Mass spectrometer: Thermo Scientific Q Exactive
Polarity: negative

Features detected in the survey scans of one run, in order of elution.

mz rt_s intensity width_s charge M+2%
146.028 182 1.3e5 5 - -
635.321 182 1.3e5 4 - -
664.294 182 1.2e5 4 - -
462.286 182 8.6e5 6 1 -
581.365 182 6.9e5 5 - -
544.268 182 6.1e5 5 - -
508.341 182 5.4e5 5 - -
584.356 182 4.6e5 5 - -
544.317 182 4.1e5 6 1 43
167.061 182 3.6e5 5 - -
504.310 182 3.2e5 5 1 -
231.077 182 2.8e5 7 - -
433.236 182 2.8e5 6 - -
508.249 182 2.4e5 4 - -
454.111 182 2.2e5 4 - -
131.035 182 1.9e5 8 - -
485.092 182 1.8e5 5 - -
286.050 182 1.6e5 7 - -
468.218 182 1.5e5 4 - -
245.139 182 1.5e5 5 - -
506.324 182 1.5e5 4 - -
224.165 182 1.5e5 8 - -
585.386 182 1.4e5 3 - -
528.285 182 1.4e5 3 - -
596.392 182 1.3e5 4 - -
285.126 182 1.3e5 5 - -
530.693 182 1.1e5 4 - -
569.271 182 2.3e5 5 - -
525.159 182 2.3e5 5 - -
175.001 182 2.0e5 48 - -
98.967 182 2.0e5 29 - -
241.030 182 1.6e5 5 - -
581.321 182 1.5e5 5 - -
385.223 182 1.3e5 5 - -
258.055 182 9.1e5 8 - -
147.066 182 5.9e5 11 - -
99.009 182 3.4e5 7 - -
576.286 182 2.3e5 5 - -
260.044 182 2.3e5 7 - -
488.091 182 1.3e5 6 - -
656.370 182 1.3e5 5 - -
608.300 183 2.2e5 6 - -
103.040 183 1.6e5 19 - -
242.103 183 1.4e5 7 - -
606.313 183 1.4e5 4 - -
307.112 183 5.7e5 5 1 -
498.264 183 5.2e5 7 1 -
294.032 183 3.6e5 7 - -
514.674 183 3.0e5 7 - -
840.531 183 1.6e5 7 - -
173.004 183 5.1e5 39 - -
303.146 183 3.2e5 8 - -
273.066 183 3.1e5 5 - -
335.171 183 2.3e5 7 - -
132.868 183 1.9e5 5 - -
502.274 183 1.9e5 6 - -
338.012 183 1.7e5 7 - -
272.035 183 1.5e5 9 - -
582.285 183 1.2e5 5 - -
309.043 184 1.8e5 5 - -
341.032 184 1.3e5 8 - -
296.029 184 1.2e5 6 - -
515.102 184 5.5e5 5 1 -
518.101 184 3.5e5 8 - -
313.099 184 1.3e5 6 - -
303.980 184 1.2e5 6 - -
73.029 184 9.0e5 58 - -
199.805 184 4.0e5 1 - -
180.078 184 2.9e5 10 - -
164.836 184 2.7e5 4 - -
398.104 184 1.9e5 8 - -
500.261 184 1.4e5 3 - -
259.039 184 1.3e5 10 - -
259.058 184 1.2e5 7 - -
134.865 184 1.1e5 5 - -
162.839 185 8.9e5 1 - -
197.808 185 7.4e5 2 - -
195.811 185 5.7e5 2 - -
166.018 185 2.1e5 8 - -
153.868 185 1.6e5 5 - -
248.979 185 1.3e5 9 - -
261.055 185 3.9e5 9 - -
225.051 186 1.3e5 14 - -
250.001 186 1.2e5 21 - -
75.008 186 6.4e5 43 - -
134.047 186 6.2e5 50 - -
136.891 186 5.5e5 18 - -
96.970 186 5.0e5 29 - -
301.983 186 1.5e5 8 - -
371.104 186 1.4e5 11 - -
300.067 186 1.3e5 9 - -
123.902 186 1.1e5 11 - -
177.040 187 1.2e5 24 - -
130.087 187 4.0e5 43 - -
220.971 187 1.3e5 14 - -
105.989 187 1.2e5 15 - -
293.029 189 1.3e5 9 - -
210.931 189 3.4e5 24 - -
252.978 189 2.8e5 10 - -
196.994 189 1.4e5 13 - -
208.934 190 9.1e5 24 - -
250.981 190 7.2e5 10 - -
116.072 191 1.8e5 43 - -
816.530 200 2.4e5 13 1 40
840.575 202 1.7e5 14 - -
619.289 202 1.4e5 6 - -
241.073 203 2.4e5 10 - -
116.972 203 1.5e5 37 - -
452.278 203 1.1e5 6 - -
160.842 205 3.2e5 6 - -
256.040 205 2.6e5 25 1 -
197.808 205 2.3e5 6 - -
305.056 205 2.3e5 15 1 -
195.811 205 1.8e5 5 - -
199.805 205 1.2e5 5 - -
218.103 205 1.9e5 24 - -
95.025 206 4.5e5 38 - -
94.925 207 9.3e5 42 - -
179.038 207 6.0e5 30 - -
276.978 207 2.5e5 36 - -
96.922 208 1.7e5 42 - -
330.919 210 1.8e5 34 1 -
198.954 210 1.2e5 42 - -
173.004 218 3.6e5 2 - -
279.614 227 4.9e5 28 - -
280.622 227 1.5e5 25 2 -
292.622 228 1.1e5 26 - -
248.080 228 2.8e5 23 - -
280.116 230 1.5e5 28 - -
127.076 231 6.8e5 47 - -
130.066 237 1.6e5 36 - -
186.103 238 5.3e5 157 - -
126.905 241 6.7e5 76 - -
145.048 241 1.3e5 32 - -
135.045 241 2.9e5 105 - -
83.025 241 2.8e5 35 - -
236.105 242 1.3e5 16 1 -
329.152 242 3.5e5 15 - -
331.149 242 1.1e5 15 1 -
199.170 243 3.0e5 26 1 -
242.122 244 1.6e5 12 - -
250.993 245 2.0e5 19 1 -
250.001 248 4.8e5 19 - -
295.609 248 1.7e5 24 2 -
225.994 249 1.1e5 15 - -
155.108 250 3.3e5 12 1 -
223.997 250 3.2e5 15 - -
172.040 251 3.5e5 15 1 -
189.004 251 8.0e5 22 1 -
153.092 251 1.2e5 10 - -
161.009 252 3.5e5 24 - -
417.231 252 1.1e5 10 1 -
159.030 252 1.1e5 22 - -
101.024 253 7.1e5 20 - -
190.014 253 1.7e5 18 - -
158.126 254 1.4e5 4 - -
117.019 255 5.9e5 25 - -
202.091 255 3.5e5 8 - -
555.272 255 7.0e5 8 1 6
179.035 255 2.6e5 13 - -
177.040 255 2.3e5 13 - -
192.049 255 1.8e5 9 1 -
333.091 257 2.8e5 9 1 -
381.192 257 1.5e5 8 1 -
265.075 257 5.2e5 7 - -
129.092 257 4.6e5 8 1 -
267.090 257 3.6e5 7 - -
507.272 257 2.4e5 7 1 -
183.066 257 1.5e5 23 - -
512.268 258 8.1e5 11 1 -
255.052 258 2.3e5 4 1 -
334.252 258 1.7e5 4 1 34
215.015 258 1.5e5 7 - -
95.025 260 9.5e5 5 1 -
426.185 260 1.4e5 5 1 30
261.034 260 1.3e5 4 - -
147.066 260 1.1e5 29 - -
840.531 261 3.3e5 5 1 35
864.575 261 1.4e5 5 1 -
222.010 262 2.1e5 181 - -
192.066 262 1.2e5 14 - -
816.531 262 5.1e5 7 1 44
840.575 262 2.2e5 7 1 15
169.007 263 1.9e5 185 - -
171.004 263 1.9e5 189 - -
313.099 263 1.4e5 9 - -
96.970 265 2.0e5 46 - -
792.532 266 1.8e5 9 1 39
224.007 268 2.8e5 182 - -
121.041 268 2.4e5 17 - -
116.004 269 3.6e5 217 - -
226.004 269 1.4e5 155 - -
208.934 273 2.1e5 71 - -
118.001 275 2.4e5 214 - -
105.989 276 1.3e5 112 - -
332.059 298 1.7e5 46 - -
148.040 318 3.2e5 140 - -
119.976 321 1.6e5 138 - -
330.919 353 1.1e5 169 - -
153.981 368 1.6e5 53 - -
